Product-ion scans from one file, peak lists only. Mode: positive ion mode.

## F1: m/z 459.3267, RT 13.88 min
115.073 [24%]; 115.077 [3%]; 121.047 [3%]; 189.090 [22%]; 272.044 [20%]; 321.147 [15%]; 333.267 [35%]; 400.163 [22%]; 401.159 [7%]; 457.351 [15%]; 457.354 [7%]; 459.327 [21%]; 459.330 [100%]

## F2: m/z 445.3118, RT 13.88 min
164.924 [6%]; 238.188 [5%]; 376.195 [5%]; 399.256 [5%]; 445.316 [100%]

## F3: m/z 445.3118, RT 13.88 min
114.892 [5%]; 259.034 [4%]; 361.146 [3%]; 373.240 [3%]; 445.309 [26%]; 445.316 [100%]

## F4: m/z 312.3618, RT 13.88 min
312.328 [3%]; 312.364 [97%]; 312.367 [100%]; 312.389 [3%]

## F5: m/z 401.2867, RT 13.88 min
102.101 [5%]; 127.039 [2%]; 299.165 [5%]; 300.169 [2%]; 401.286 [32%]; 401.289 [100%]; 401.292 [56%]

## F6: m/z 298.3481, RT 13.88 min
111.116 [5%]; 125.137 [3%]; 186.226 [9%]; 187.241 [2%]; 239.238 [4%]; 254.289 [2%]; 298.348 [100%]

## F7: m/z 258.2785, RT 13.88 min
240.270 [16%]; 240.273 [9%]; 258.279 [29%]; 258.281 [100%]

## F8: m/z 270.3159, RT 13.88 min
186.224 [2%]; 186.226 [1%]; 270.317 [26%]; 270.319 [100%]

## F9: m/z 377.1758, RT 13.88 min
106.953 [22%]; 116.055 [16%]; 116.057 [6%]; 159.973 [21%]; 174.016 [17%]; 175.037 [15%]; 238.027 [6%]; 241.008 [21%]; 242.005 [18%]; 243.000 [12%]; 273.098 [22%]; 303.141 [12%]; 303.149 [32%]; 304.985 [10%]; 312.951 [32%]; 341.028 [12%]; 347.167 [22%]; 377.177 [64%]; 377.180 [100%]

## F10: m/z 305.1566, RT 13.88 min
304.141 [5%]; 305.078 [1%]; 305.125 [6%]; 305.156 [18%]; 305.159 [100%]; 305.161 [62%]

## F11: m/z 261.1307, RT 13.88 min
260.996 [2%]; 261.131 [25%]; 261.133 [100%]

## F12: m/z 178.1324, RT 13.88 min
106.069 [8%]; 106.072 [11%]; 108.082 [16%]; 108.097 [16%]; 118.068 [14%]; 120.082 [6%]; 122.087 [11%]; 123.095 [9%]; 132.046 [13%]; 134.084 [10%]; 134.086 [10%]; 135.096 [4%]; 148.102 [9%]; 178.132 [16%]; 178.134 [81%]; 178.136 [100%]

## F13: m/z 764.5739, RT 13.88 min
100.088 [1%]; 100.114 [8%]; 101.072 [36%]; 102.092 [19%]; 102.128 [100%]; 103.132 [9%]; 104.109 [4%]; 108.082 [5%]; 109.104 [1%]; 112.114 [2%]; 116.110 [3%]; 118.124 [29%]; 119.128 [2%]; 130.161 [1%]; 173.081 [1%]; 663.459 [1%]; 685.443 [3%]; 686.437 [2%]; 762.565 [3%]; 764.574 [3%]

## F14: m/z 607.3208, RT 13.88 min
607.300 [21%]; 607.323 [100%]; 607.343 [17%]; 607.413 [36%]; 607.464 [14%]

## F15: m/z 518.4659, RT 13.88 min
98.067 [7%]; 98.084 [6%]; 130.161 [10%]; 198.151 [7%]; 211.185 [12%]; 518.465 [65%]; 518.469 [100%]; 518.472 [48%]

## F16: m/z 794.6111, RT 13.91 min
129.103 [2%]; 129.150 [1%]; 130.161 [100%]; 131.163 [9%]; 131.167 [3%]; 132.166 [3%]; 134.119 [1%]; 792.604 [4%]; 792.621 [2%]; 794.611 [1%]

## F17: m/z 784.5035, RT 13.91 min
118.052 [18%]; 118.121 [37%]; 118.124 [100%]; 118.126 [20%]; 122.099 [15%]; 123.093 [21%]; 124.087 [29%]; 124.089 [99%]; 125.073 [11%]; 200.243 [13%]; 664.461 [12%]; 685.427 [12%]; 685.435 [35%]; 685.439 [62%]; 685.443 [15%]; 685.447 [18%]; 685.460 [7%]; 685.870 [6%]; 686.101 [11%]; 686.420 [9%]; 686.432 [18%]; 686.441 [32%]; 686.445 [11%]; 686.449 [17%]; 686.453 [31%]; 686.461 [12%]; 686.557 [8%]; 687.066 [3%]; 687.443 [17%]

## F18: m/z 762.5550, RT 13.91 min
98.042 [1%]; 98.076 [2%]; 100.022 [3%]; 100.085 [1%]; 100.112 [21%]; 100.114 [7%]; 100.115 [5%]; 100.117 [5%]; 101.069 [14%]; 101.071 [35%]; 101.072 [52%]; 101.074 [27%]; 101.107 [2%]; 102.092 [34%]; 102.093 [9%]; 102.127 [20%]; 102.128 [100%]; 102.130 [87%]; 103.097 [3%]; 103.131 [1%]; 103.134 [2%]; 123.119 [3%]; 210.127 [1%]; 663.459 [3%]; 663.463 [4%]; 664.461 [1%]; 665.471 [1%]; 762.557 [2%]; 762.565 [1%]

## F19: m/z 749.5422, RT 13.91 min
100.114 [38%]; 663.418 [23%]; 663.463 [22%]; 664.453 [25%]; 665.475 [22%]; 667.462 [21%]; 685.447 [12%]; 688.450 [15%]; 711.389 [17%]; 747.498 [29%]; 747.619 [33%]; 749.539 [52%]; 749.552 [100%]

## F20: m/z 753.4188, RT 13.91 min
233.046 [36%]; 545.489 [29%]; 685.431 [100%]; 685.439 [63%]; 686.424 [17%]; 686.445 [9%]; 687.456 [21%]; 726.976 [3%]; 751.547 [20%]; 753.429 [51%]

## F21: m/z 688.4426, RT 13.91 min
686.441 [100%]; 686.474 [2%]; 688.446 [6%]

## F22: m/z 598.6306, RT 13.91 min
553.959 [2%]; 598.628 [100%]; 598.631 [59%]; 598.635 [34%]

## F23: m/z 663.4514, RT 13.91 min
105.072 [2%]; 147.117 [6%]; 439.194 [3%]; 495.263 [4%]; 495.270 [3%]; 496.991 [1%]; 551.325 [13%]; 551.336 [3%]; 552.338 [2%]; 607.394 [33%]; 608.375 [4%]; 608.399 [11%]; 608.407 [8%]; 609.058 [2%]; 609.409 [1%]; 661.438 [3%]; 661.507 [7%]; 661.519 [3%]; 663.459 [100%]

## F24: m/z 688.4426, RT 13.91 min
686.441 [100%]; 686.449 [22%]; 686.565 [2%]; 688.450 [7%]

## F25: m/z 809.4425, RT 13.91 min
253.194 [10%]; 531.361 [17%]; 631.331 [19%]; 763.307 [7%]; 790.470 [10%]; 807.479 [21%]; 809.438 [73%]; 809.451 [100%]

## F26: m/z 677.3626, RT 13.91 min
142.062 [9%]; 155.069 [18%]; 183.104 [8%]; 186.090 [6%]; 234.084 [12%]; 246.113 [6%]; 609.331 [19%]; 609.346 [24%]; 609.600 [5%]; 610.349 [10%]; 622.398 [2%]; 633.175 [2%]; 675.324 [11%]; 675.369 [7%]; 677.354 [23%]; 677.362 [100%]

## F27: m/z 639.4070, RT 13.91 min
185.080 [27%]; 515.214 [28%]; 623.348 [13%]; 637.345 [10%]; 637.401 [22%]; 639.409 [100%]

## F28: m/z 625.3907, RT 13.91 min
111.044 [14%]; 131.087 [17%]; 430.308 [15%]; 623.391 [5%]; 623.498 [17%]; 625.389 [46%]; 625.397 [100%]

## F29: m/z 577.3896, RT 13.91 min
209.137 [16%]; 448.268 [9%]; 559.388 [8%]; 561.393 [6%]; 575.389 [7%]; 575.423 [3%]; 577.392 [100%]

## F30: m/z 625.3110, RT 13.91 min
624.358 [6%]; 625.318 [100%]; 625.342 [24%]

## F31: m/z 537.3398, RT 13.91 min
111.046 [5%]; 142.064 [3%]; 535.379 [5%]; 537.341 [59%]; 537.345 [100%]

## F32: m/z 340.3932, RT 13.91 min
340.360 [17%]; 340.375 [15%]; 340.393 [35%]; 340.395 [93%]; 340.398 [100%]

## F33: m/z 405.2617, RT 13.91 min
130.065 [6%]; 130.161 [9%]; 330.207 [5%]; 343.185 [8%]; 405.262 [100%]; 405.265 [61%]

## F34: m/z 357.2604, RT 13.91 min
255.129 [3%]; 273.109 [4%]; 289.180 [4%]; 357.259 [26%]; 357.262 [67%]; 357.265 [100%]

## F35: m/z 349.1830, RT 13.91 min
96.925 [6%]; 121.048 [6%]; 137.008 [1%]; 173.081 [6%]; 180.895 [5%]; 282.977 [7%]; 349.181 [40%]; 349.183 [59%]; 349.186 [100%]

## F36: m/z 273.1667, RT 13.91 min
160.077 [8%]; 182.108 [4%]; 189.020 [9%]; 273.166 [100%]; 273.169 [43%]

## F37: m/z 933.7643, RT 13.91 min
117.132 [29%]; 138.099 [70%]; 239.167 [45%]; 270.317 [22%]; 270.319 [100%]; 270.322 [33%]; 270.324 [71%]; 271.313 [30%]; 271.320 [32%]; 273.104 [40%]; 273.166 [39%]; 684.488 [12%]; 685.431 [40%]

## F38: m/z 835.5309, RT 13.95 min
98.919 [4%]; 101.060 [4%]; 135.008 [3%]; 139.113 [4%]; 158.967 [3%]; 171.066 [4%]; 172.134 [3%]; 173.077 [23%]; 173.079 [23%]; 173.081 [100%]; 173.083 [42%]; 173.085 [14%]; 174.083 [11%]; 174.085 [5%]; 174.151 [4%]; 175.085 [4%]; 181.050 [3%]; 226.949 [4%]; 226.954 [10%]; 226.956 [6%]; 227.957 [6%]; 385.381 [3%]; 563.394 [3%]; 649.470 [4%]; 685.431 [3%]; 685.452 [3%]; 686.453 [3%]; 693.460 [3%]; 701.406 [6%]; 701.414 [5%]; 702.423 [4%]; 719.526 [4%]; 788.582 [4%]; 833.592 [3%]; 833.643 [8%]; 833.684 [4%]

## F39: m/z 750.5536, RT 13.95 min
270.322 [22%]; 603.466 [16%]; 664.461 [9%]; 681.564 [12%]; 683.525 [17%]; 685.443 [11%]; 748.535 [39%]; 748.544 [100%]; 748.570 [24%]; 750.551 [17%]

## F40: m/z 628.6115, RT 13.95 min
135.120 [9%]; 230.253 [4%]; 355.010 [1%]; 355.305 [4%]; 383.315 [4%]; 626.018 [3%]; 626.591 [6%]; 628.614 [100%]

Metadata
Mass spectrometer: timsTOF fleX
Sample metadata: run type: blank; method: timsTOF fleX
Project: TIMSCONVERT Raw Data LC-TIMS-MS/MS MALDI-TIMS-qTOF-DD MAALDI-TIMS-qTOF-IMS
MassIVE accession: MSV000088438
